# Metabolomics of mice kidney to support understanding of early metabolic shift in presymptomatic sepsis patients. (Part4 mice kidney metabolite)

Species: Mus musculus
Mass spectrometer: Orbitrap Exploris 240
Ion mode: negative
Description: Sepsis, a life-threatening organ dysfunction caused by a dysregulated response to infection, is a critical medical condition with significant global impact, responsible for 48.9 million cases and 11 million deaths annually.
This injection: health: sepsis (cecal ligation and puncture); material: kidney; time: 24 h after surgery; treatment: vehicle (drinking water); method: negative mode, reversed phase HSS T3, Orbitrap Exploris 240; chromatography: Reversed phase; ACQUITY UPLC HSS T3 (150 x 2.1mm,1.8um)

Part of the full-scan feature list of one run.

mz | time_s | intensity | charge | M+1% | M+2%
233.097 | 353 | 1.1e5 | - | - | -
524.152 | 353 | 9.5e4 | - | - | -
557.331 | 353 | 9.4e4 | - | - | -
320.023 | 353 | 5.2e5 | - | - | -
387.225 | 353 | 3.6e5 | 1 | 17 | -
516.189 | 353 | 2.5e5 | - | - | -
356.000 | 353 | 2.0e5 | - | - | -
500.284 | 353 | 2.0e5 | - | - | -
616.259 | 353 | 1.7e5 | - | - | -
416.165 | 353 | 1.6e5 | - | - | -
302.161 | 353 | 1.6e5 | - | - | -
331.060 | 353 | 1.5e5 | - | - | -
322.020 | 353 | 1.5e5 | - | - | -
288.157 | 353 | 1.4e5 | - | - | -
324.133 | 353 | 1.2e5 | - | - | -
450.247 | 353 | 1.2e5 | - | - | -
357.997 | 353 | 1.2e5 | - | - | -
321.031 | 353 | 1.1e5 | - | - | -
534.315 | 353 | 9.9e4 | - | - | -
176.039 | 353 | 9.8e4 | - | - | -
402.149 | 353 | 9.6e4 | - | - | -
299.123 | 353 | 9.3e4 | - | - | -
357.007 | 353 | 8.0e4 | - | - | -
159.066 | 353 | 7.5e4 | - | - | -
724.820 | 354 | 3.2e5 | 2 | 77 | -
520.289 | 354 | 3.0e5 | 1 | 28 | -
338.149 | 354 | 1.9e5 | 1 | 13 | 27
471.208 | 354 | 1.4e5 | - | - | -
393.192 | 354 | 1.2e5 | - | - | -
126.881 | 354 | 1.1e5 | - | - | -
472.290 | 354 | 1.1e5 | - | - | -
445.195 | 354 | 9.2e4 | - | - | -
531.242 | 354 | 9.2e4 | - | - | -
229.119 | 354 | 8.1e4 | - | - | -
277.087 | 354 | 7.8e4 | - | - | -
374.157 | 354 | 7.5e4 | - | - | -
279.084 | 355 | 4.7e5 | - | - | -
459.171 | 355 | 4.5e5 | - | - | -
381.155 | 355 | 3.6e5 | - | - | -
318.110 | 355 | 3.0e5 | - | - | -
443.176 | 355 | 2.3e5 | - | - | -
430.181 | 355 | 2.3e5 | 1 | 22 | -
352.164 | 355 | 2.0e5 | - | - | -
391.198 | 355 | 1.9e5 | - | - | -
365.159 | 355 | 1.4e5 | - | - | -
677.333 | 355 | 1.4e5 | 2 | 57 | -
329.183 | 355 | 1.3e5 | - | - | -
383.151 | 355 | 1.1e5 | - | - | -
243.135 | 355 | 8.6e4 | - | - | -
225.897 | 355 | 3.4e5 | - | - | -
135.902 | 355 | 3.0e5 | - | - | -
564.279 | 355 | 1.7e5 | - | - | -
239.903 | 355 | 1.2e5 | - | - | -
137.899 | 355 | 1.1e5 | - | - | -
229.874 | 355 | 1.1e5 | - | - | -
542.241 | 355 | 1.1e5 | - | - | -
211.918 | 355 | 9.3e4 | - | - | -
386.085 | 355 | 8.0e4 | - | - | -
343.130 | 356 | 3.1e5 | 1 | 21 | -
358.198 | 356 | 3.1e5 | 1 | 15 | -
497.237 | 356 | 2.2e5 | - | - | -
344.183 | 356 | 1.8e5 | - | - | -
725.858 | 356 | 1.1e5 | 2 | 59 | -
373.209 | 356 | 1.0e5 | - | - | -
457.123 | 356 | 1.0e5 | - | - | -
499.253 | 356 | 8.7e4 | - | - | -
364.049 | 357 | 5.1e5 | - | - | -
311.107 | 357 | 4.0e5 | 1 | 15 | -
345.177 | 357 | 2.1e5 | 1 | 13 | -
509.213 | 357 | 2.1e5 | 1 | 23 | -
826.936 | 357 | 1.9e5 | 2 | 61 | -
533.346 | 357 | 1.6e5 | - | - | -
355.028 | 357 | 1.5e5 | - | - | -
356.017 | 357 | 1.3e5 | - | - | -
473.236 | 357 | 1.2e5 | - | - | -
357.025 | 357 | 9.5e4 | - | - | -
297.143 | 357 | 9.1e4 | - | - | -
783.509 | 357 | 8.9e4 | - | - | -
536.232 | 357 | 8.6e4 | - | - | -
769.404 | 357 | 8.4e4 | - | - | -
328.073 | 357 | 7.8e4 | - | - | -
286.177 | 357 | 4.6e5 | 1 | 14 | -
558.236 | 357 | 2.7e5 | - | - | -
516.341 | 357 | 2.6e5 | - | - | -
386.204 | 357 | 2.4e5 | 1 | 20 | -
329.081 | 357 | 2.0e5 | - | - | -
354.020 | 357 | 2.0e5 | - | - | -
655.306 | 357 | 1.8e5 | 1 | 31 | -
400.170 | 357 | 1.7e5 | - | - | -
366.046 | 357 | 1.4e5 | - | - | -
421.209 | 357 | 1.4e5 | - | - | -
343.148 | 357 | 1.3e5 | - | - | -
319.052 | 357 | 1.3e5 | - | - | -
332.183 | 357 | 1.2e5 | - | - | -
412.220 | 357 | 1.2e5 | - | - | -
248.079 | 357 | 1.1e5 | - | - | -
370.084 | 357 | 8.6e4 | - | - | -
451.184 | 357 | 8.6e4 | - | - | -
368.159 | 357 | 8.5e4 | - | - | -
442.231 | 357 | 8.5e4 | - | - | -
446.175 | 357 | 7.9e4 | - | - | -
678.278 | 358 | 4.2e5 | 1 | 29 | -
322.154 | 358 | 1.7e5 | - | - | -
829.406 | 358 | 1.7e5 | 1 | 49 | -
422.194 | 358 | 1.6e5 | - | - | -
346.162 | 358 | 1.3e5 | - | - | -
875.412 | 358 | 1.1e5 | 1 | 39 | -
294.084 | 358 | 1.0e5 | - | - | -
422.157 | 358 | 9.4e4 | - | - | -
359.183 | 358 | 9.2e4 | - | - | -
247.076 | 358 | 7.7e4 | - | - | -
373.123 | 359 | 4.9e5 | 1 | 15 | -
865.383 | 359 | 4.9e5 | 1 | 42 | 38
241.119 | 359 | 4.4e5 | - | - | -
707.841 | 359 | 2.7e5 | 2 | 70 | -
423.236 | 359 | 2.0e5 | 1 | 20 | -
281.112 | 359 | 1.5e5 | - | - | -
313.049 | 359 | 1.4e5 | - | - | -
458.262 | 359 | 1.2e5 | - | - | -
892.403 | 359 | 1.2e5 | 1 | 49 | -
349.026 | 359 | 9.8e4 | - | - | -
491.143 | 359 | 9.4e4 | - | - | -
943.399 | 359 | 8.0e4 | 1 | 43 | -
425.181 | 359 | 8.0e4 | - | - | -
572.178 | 359 | 7.8e4 | - | - | -
359.055 | 359 | 7.5e4 | - | - | -
444.196 | 359 | 2.2e5 | - | - | -
358.047 | 359 | 1.9e5 | - | - | -
401.241 | 359 | 1.8e5 | - | - | -
408.178 | 359 | 1.8e5 | 1 | 31 | -
545.294 | 359 | 1.0e5 | - | - | -
348.018 | 359 | 9.9e4 | - | - | -
385.209 | 359 | 9.6e4 | - | - | -
868.415 | 360 | 2.1e5 | 2 | 92 | -
460.242 | 360 | 1.8e5 | - | - | -
494.225 | 360 | 1.8e5 | - | - | -
460.223 | 360 | 1.2e5 | 1 | 29 | -
444.247 | 360 | 8.3e4 | - | - | -
267.081 | 361 | 1.8e5 | - | - | -
332.146 | 361 | 1.5e5 | - | - | -
471.208 | 361 | 1.4e5 | - | - | -
267.096 | 361 | 1.1e5 | - | - | -
359.107 | 361 | 4.1e5 | - | - | -
414.186 | 361 | 4.0e5 | 1 | 16 | -
332.125 | 361 | 3.2e5 | - | - | -
130.087 | 361 | 2.5e5 | - | - | -
376.118 | 361 | 1.8e5 | - | - | -
338.149 | 361 | 1.7e5 | - | - | -
344.031 | 361 | 1.4e5 | - | - | -
336.170 | 361 | 1.4e5 | - | - | -
230.997 | 361 | 1.4e5 | - | - | -
947.508 | 361 | 1.2e5 | 1 | 44 | -
345.039 | 361 | 9.3e4 | - | - | -
334.003 | 361 | 7.4e4 | - | - | -
288.157 | 362 | 4.2e5 | - | - | -
291.102 | 362 | 2.1e5 | - | - | -
843.495 | 362 | 1.8e5 | - | - | -
763.382 | 362 | 1.6e5 | - | - | -
472.278 | 362 | 1.6e5 | - | - | -
361.155 | 362 | 1.3e5 | - | - | -
244.130 | 362 | 8.1e4 | - | - | -
286.141 | 362 | 8.1e4 | - | - | -
393.178 | 362 | 8.1e4 | - | - | -
227.140 | 363 | 5.5e5 | - | - | -
350.172 | 363 | 3.5e5 | 1 | 18 | -
330.167 | 363 | 2.5e5 | - | - | -
408.077 | 363 | 2.2e5 | - | - | -
315.168 | 363 | 2.0e5 | - | - | -
240.135 | 363 | 1.5e5 | - | - | -
319.984 | 363 | 1.4e5 | - | - | -
308.138 | 363 | 1.3e5 | - | - | -
274.986 | 363 | 1.2e5 | - | - | -
500.309 | 363 | 1.2e5 | - | - | -
485.224 | 363 | 1.1e5 | - | - | -
264.957 | 363 | 9.1e4 | - | - | -
479.202 | 363 | 9.0e4 | - | - | -
444.161 | 363 | 8.7e4 | - | - | -
318.167 | 363 | 3.4e5 | - | - | -
373.173 | 363 | 2.4e5 | 1 | 15 | -
364.151 | 363 | 2.1e5 | - | - | -
853.527 | 363 | 2.0e5 | 2 | 99 | -
224.056 | 363 | 1.7e5 | - | - | -
370.121 | 363 | 1.7e5 | - | - | -
639.348 | 363 | 1.7e5 | - | - | -
449.252 | 363 | 1.6e5 | - | - | -
448.137 | 363 | 1.6e5 | - | - | -
357.214 | 363 | 1.3e5 | 1 | 20 | -
347.089 | 363 | 1.2e5 | - | - | -
199.109 | 363 | 9.9e4 | - | - | -
432.160 | 363 | 9.8e4 | - | - | -
428.044 | 363 | 8.2e4 | - | - | -
332.014 | 363 | 7.9e4 | - | - | -
431.179 | 363 | 7.7e4 | - | - | -
430.231 | 364 | 4.5e5 | 1 | 21 | 22
407.144 | 364 | 3.0e5 | 1 | 19 | -
365.096 | 364 | 2.5e5 | - | - | -
545.262 | 364 | 1.9e5 | - | - | -
585.301 | 364 | 1.8e5 | - | - | -
350.020 | 364 | 1.7e5 | - | - | -
422.192 | 364 | 1.7e5 | 1 | 19 | -
